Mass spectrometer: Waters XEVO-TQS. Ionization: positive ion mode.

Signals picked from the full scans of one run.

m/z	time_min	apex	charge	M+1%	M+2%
358.633	9.25	8.4e5	-	-	-
167.001	9.25	7.0e5	-	-	-
422.830	9.25	6.7e5	-	-	-
230.558	9.25	5.2e5	-	-	-
191.003	9.25	4.6e5	-	-	-
139.927	9.30	1.7e6	-	-	-
231.199	9.30	8.9e5	-	-	-
358.889	9.30	8.2e5	-	-	-
422.894	9.30	8.2e5	-	-	-
514.485	9.30	7.6e5	-	-	-
166.873	9.30	6.4e5	-	-	-
422.446	9.30	6.0e5	-	-	-
358.569	9.30	5.0e5	-	-	-
492.531	9.30	3.9e5	-	-	-
530.550	9.30	3.7e5	-	-	-
230.494	9.30	3.6e5	-	-	-
231.007	9.35	1.0e6	-	-	-
148.632	9.35	8.1e5	-	-	-
149.016	9.35	8.0e5	-	-	-
493.363	9.35	7.6e5	-	-	-
519.862	9.35	7.6e5	-	-	-
465.585	9.35	6.8e5	-	-	-
278.882	9.35	5.4e5	-	-	-
492.595	9.35	5.1e5	-	-	-
230.750	9.41	1.2e6	-	-	-
148.696	9.41	1.0e6	-	-	-
492.659	9.41	6.8e5	-	-	-
167.193	9.41	6.7e5	-	-	-
514.997	9.41	5.8e5	-	-	-
369.706	9.41	5.0e5	-	-	-
358.825	9.41	4.4e5	-	-	-
191.131	9.41	4.2e5	-	-	-
394.860	9.46	1.4e6	-	-	-
231.263	9.46	7.4e5	-	-	-
500.980	9.46	5.5e5	-	-	-
191.259	9.46	5.0e5	-	-	-
407.789	9.46	3.8e5	-	-	-
563.705	9.46	3.3e5	-	-	-
199.836	9.46	3.0e5	-	-	-
514.933	9.51	9.5e5	-	-	-
268.962	9.51	7.2e5	-	-	-
422.510	9.51	6.2e5	-	-	-
120.150	9.51	6.0e5	-	-	-
423.086	9.51	6.0e5	-	-	-
493.107	9.51	5.9e5	-	-	-
394.668	9.56	1.5e6	-	-	-
395.308	9.56	1.1e6	-	-	-
493.171	9.56	9.8e5	-	-	-
230.686	9.56	8.0e5	-	-	-
268.513	9.56	6.5e5	-	-	-
422.958	9.56	6.5e5	-	-	-
596.796	9.56	5.6e5	-	-	-
527.670	9.56	5.2e5	-	-	-
433.007	9.62	9.8e5	-	-	-
396.140	9.62	9.6e5	-	-	-
465.969	9.62	9.2e5	-	-	-
278.562	9.62	8.1e5	-	-	-
139.735	9.62	5.2e5	-	-	-
190.939	9.62	5.0e5	-	-	-
493.684	9.62	4.8e5	-	-	-
148.824	9.62	4.6e5	-	-	-
268.706	9.62	4.6e5	-	-	-
491.059	9.62	2.4e5	-	-	-
422.382	9.67	1.1e6	-	-	-
167.065	9.67	1.0e6	-	-	-
395.564	9.67	8.0e5	-	-	-
530.742	9.67	6.6e5	-	-	-
148.504	9.67	6.1e5	-	-	-
431.855	9.67	4.7e5	-	-	-
432.623	9.67	3.8e5	-	-	-
421.614	9.72	1.4e6	-	-	-
421.934	9.72	1.1e6	-	-	-
492.723	9.72	9.5e5	-	-	-
166.809	9.72	8.7e5	-	-	-
149.144	9.72	7.1e5	-	-	-
369.642	9.72	5.7e5	-	-	-
493.620	9.72	4.7e5	-	-	-
166.681	9.72	4.6e5	-	-	-
500.596	9.72	4.5e5	-	-	-
120.214	9.78	5.8e5	-	-	-
432.111	9.78	4.5e5	-	-	-
530.615	9.78	3.3e5	-	-	-
436.015	9.78	3.2e5	-	-	-
448.816	9.78	2.9e5	-	-	-
148.568	9.83	9.1e5	-	-	-
466.161	9.83	6.2e5	-	-	-
279.074	9.83	5.0e5	-	-	-
395.628	9.83	4.9e5	-	-	-
493.043	9.88	9.3e5	-	-	-
230.942	9.93	7.6e5	-	-	-
530.870	9.93	6.1e5	-	-	-
501.108	9.93	5.6e5	-	-	-
231.134	9.93	5.6e5	-	-	-
466.289	9.93	5.4e5	-	-	-
500.852	9.93	5.0e5	-	-	-
422.638	9.93	4.9e5	-	-	-
395.244	9.99	1.4e6	-	-	-
514.933	9.99	8.0e5	-	-	-
429.934	9.99	6.5e5	-	-	-
500.916	9.99	5.3e5	-	-	-
279.202	9.99	5.0e5	-	-	-
386.027	9.99	4.9e5	-	-	-
367.145	9.99	4.2e5	-	-	-
433.135	9.99	3.1e5	-	-	-
519.990	9.99	2.5e5	-	-	-
492.915	10.04	1.1e6	-	-	-
432.879	10.04	9.8e5	-	-	-
432.047	10.04	9.6e5	-	-	-
465.649	10.04	7.5e5	-	-	-
231.263	10.04	5.8e5	-	-	-
208.797	10.04	3.0e5	-	-	-
466.225	10.09	9.0e5	-	-	-
505.652	10.09	3.5e5	-	-	-
148.888	10.14	8.6e5	-	-	-
465.713	10.20	7.9e5	-	-	-
268.833	10.20	7.1e5	-	-	-
149.208	10.20	6.7e5	-	-	-
466.993	10.20	4.4e5	-	-	-
396.076	10.20	4.1e5	-	-	-
432.687	10.20	3.3e5	-	-	-
422.126	10.25	1.4e6	-	-	-
422.062	10.25	1.2e6	-	-	-
231.199	10.25	9.7e5	-	-	-
493.299	10.25	8.0e5	-	-	-
395.692	10.25	6.1e5	-	-	-
278.946	10.25	4.5e5	-	-	-
149.144	10.30	9.9e5	-	-	-
492.531	10.30	7.3e5	-	-	-
490.931	10.30	5.0e5	-	-	-
358.761	10.30	4.6e5	-	-	-
119.894	10.36	6.4e5	-	-	-
166.489	10.36	5.4e5	-	-	-
167.193	10.36	4.5e5	-	-	-
396.332	10.36	3.7e5	-	-	-
230.750	10.41	1.4e6	-	-	-
148.952	10.41	1.0e6	-	-	-
359.017	10.41	6.2e5	-	-	-
433.007	10.41	6.2e5	-	-	-
167.257	10.41	5.9e5	-	-	-
514.421	10.41	5.7e5	-	-	-
466.865	10.41	5.2e5	-	-	-
278.562	10.41	2.4e5	-	-	-
118.421	10.46	1.2e6	-	-	-
120.086	10.46	7.7e5	-	-	-
119.702	10.46	5.3e5	-	-	-
358.889	10.46	5.1e5	-	-	-
119.126	10.46	4.7e5	-	-	-
422.830	10.46	4.7e5	-	-	-
268.706	10.46	4.2e5	-	-	-
395.884	10.51	8.1e5	-	-	-
492.659	10.51	7.4e5	-	-	-
268.770	10.51	6.1e5	-	-	-
394.604	10.57	1.1e6	-	-	-
492.851	10.57	1.1e6	-	-	-
493.043	10.57	8.9e5	-	-	-
279.074	10.57	8.9e5	-	-	-
490.867	10.57	6.4e5	-	-	-
190.939	10.57	5.5e5	-	-	-
395.564	10.57	5.1e5	-	-	-
166.553	10.57	5.0e5	-	-	-
166.873	10.57	4.6e5	-	-	-
431.151	10.57	4.4e5	-	-	-
167.001	10.62	1.1e6	-	-	-
492.979	10.62	8.2e5	-	-	-
166.681	10.62	8.1e5	-	-	-
395.756	10.62	5.9e5	-	-	-
472.690	10.62	4.3e5	-	-	-
421.806	10.67	1.5e6	-	-	-
167.065	10.67	5.5e5	-	-	-
421.486	10.67	5.5e5	-	-	-
515.829	10.67	4.8e5	-	-	-
438.895	10.67	2.9e5	-	-	-
394.988	10.73	1.7e6	-	-	-
465.777	10.73	1.1e6	-	-	-
191.003	10.73	4.6e5	-	-	-
515.125	10.78	8.9e5	-	-	-
423.086	10.78	8.3e5	-	-	-
422.638	10.78	8.1e5	-	-	-
432.751	10.78	5.3e5	-	-	-
493.363	10.78	5.2e5	-	-	-
268.513	10.78	4.5e5	-	-	-
148.760	10.83	1.5e6	-	-	-
514.549	10.83	9.1e5	-	-	-
269.090	10.83	7.6e5	-	-	-
396.012	10.83	6.7e5	-	-	-
489.907	10.83	5.9e5	-	-	-
191.707	10.83	3.4e5	-	-	-
394.668	10.88	1.7e6	-	-	-
279.202	10.88	7.7e5	-	-	-
493.235	10.88	7.4e5	-	-	-
162.009	10.88	4.9e5	-	-	-
350.760	10.88	3.7e5	-	-	-
120.854	10.88	3.6e5	-	-	-
421.678	10.94	1.3e6	-	-	-
466.097	10.94	9.7e5	-	-	-
167.129	10.94	7.4e5	-	-	-
269.154	10.94	6.3e5	-	-	-
278.754	10.94	6.1e5	-	-	-
230.494	10.94	4.8e5	-	-	-
166.489	10.94	4.6e5	-	-	-
